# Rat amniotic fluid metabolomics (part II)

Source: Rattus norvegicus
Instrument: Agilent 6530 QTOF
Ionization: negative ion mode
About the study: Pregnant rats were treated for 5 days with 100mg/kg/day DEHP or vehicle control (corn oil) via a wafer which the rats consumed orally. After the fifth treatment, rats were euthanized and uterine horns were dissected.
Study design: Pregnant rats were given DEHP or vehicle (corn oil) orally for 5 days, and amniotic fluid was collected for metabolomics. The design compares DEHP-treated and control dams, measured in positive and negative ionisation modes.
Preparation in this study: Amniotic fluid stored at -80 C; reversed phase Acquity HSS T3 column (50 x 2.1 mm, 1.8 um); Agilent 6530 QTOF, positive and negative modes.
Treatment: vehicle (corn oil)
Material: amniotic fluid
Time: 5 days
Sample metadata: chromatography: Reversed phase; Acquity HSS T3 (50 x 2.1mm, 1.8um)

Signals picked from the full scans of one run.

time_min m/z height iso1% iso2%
23.00 622.409 1.4e3 - -
23.01 437.218 1.4e3 - -
23.02 516.156 3.3e3 42 -
23.02 375.251 2.0e3 - -
23.02 455.196 1.3e3 - -
23.02 352.918 1.2e3 - -
23.02 653.552 1.1e3 - -
23.03 502.176 2.5e3 - -
23.03 184.899 1.2e3 - -
23.04 102.943 3.1e3 - -
23.04 248.963 2.8e3 - -
23.04 506.132 1.8e3 - -
23.04 159.947 1.3e3 - -
23.04 165.894 1.1e3 - -
23.05 138.895 1.8e3 - -
23.05 372.901 1.6e3 - -
23.05 414.890 1.3e3 - -
23.05 593.478 1.1e3 - -
23.06 227.201 2.2e3 - -
23.07 393.264 3.5e3 - -
23.07 295.263 1.7e3 - -
23.07 487.235 1.5e3 - -
23.07 194.924 1.4e3 - -
23.07 323.218 1.3e3 - -
23.07 395.257 1.2e3 - -
23.07 495.185 1.2e3 - -
23.07 482.875 1.1e3 - -
23.07 415.237 1.0e3 - -
23.08 425.266 3.5e3 28 -
23.08 171.139 1.3e3 - -
23.09 148.934 1.1e3 - -
23.09 164.837 1.1e3 - -
23.10 205.840 2.3e3 - -
23.10 378.918 2.1e3 - -
23.10 440.888 1.8e3 - -
23.10 508.876 1.3e3 - -
23.10 446.904 1.0e3 - -
23.11 312.172 3.6e3 - -
23.11 207.836 1.8e3 - -
23.11 231.930 1.1e3 - -
23.11 316.944 1.0e3 - -
23.12 313.175 1.3e3 - -
23.12 165.898 1.0e3 - -
23.14 885.544 1.1e3 - -
23.14 369.249 1.5e3 30 -
23.15 653.154 1.1e3 - -
23.16 679.155 1.4e3 - -
23.16 539.170 1.1e3 - -
23.17 428.187 4.4e3 42 -
23.17 446.190 3.1e3 - -
23.17 709.454 1.9e3 - -
23.17 419.163 1.8e3 - -
23.17 498.141 1.8e3 - -
23.17 398.214 1.7e3 - -
23.17 418.164 1.6e3 - -
23.17 855.450 1.5e3 46 -
23.17 641.455 1.2e3 - -
23.17 755.416 1.2e3 - -
23.17 647.475 1.2e3 - -
23.17 932.749 1.1e3 71 -
23.17 684.458 1.0e3 54 55
23.17 673.454 1.0e3 - -
23.17 450.183 9.7e2 - -
23.18 719.474 5.8e3 45 14
23.18 659.433 5.7e3 45 78
23.18 413.135 5.6e3 - -
23.18 404.165 5.1e3 - -
23.18 657.505 4.4e3 44 -
23.18 409.207 3.4e3 32 -
23.18 787.464 2.8e3 42 -
23.18 957.739 2.8e3 73 -
23.18 440.155 2.7e3 - -
23.18 437.198 2.6e3 41 -
23.18 907.725 2.4e3 68 64
23.18 666.453 2.4e3 - -
23.18 409.138 2.3e3 - -
23.18 889.755 2.2e3 69 -
23.18 725.489 1.9e3 63 -
23.18 425.158 1.8e3 - -
23.18 460.177 1.8e3 - -
23.18 667.457 1.7e3 - -
23.18 781.443 1.7e3 48 -
23.18 737.446 1.4e3 - -
23.18 477.195 1.3e3 - -
23.18 895.769 1.2e3 - -
23.18 519.139 1.2e3 47 -
23.18 793.477 1.1e3 - -
23.18 777.438 9.8e2 - -
23.19 487.226 2.9e3 - -
23.19 543.177 2.8e3 - -
23.19 425.161 2.3e3 27 -
23.19 415.129 2.1e3 38 -
23.19 611.169 1.8e3 - -
23.19 567.534 1.8e3 45 -
23.19 499.176 1.7e3 52 -
23.19 448.186 1.6e3 - -
23.19 966.998 1.5e3 33 -
23.19 708.463 1.4e3 - -
23.19 663.425 1.4e3 - -
23.19 849.433 1.2e3 55 -
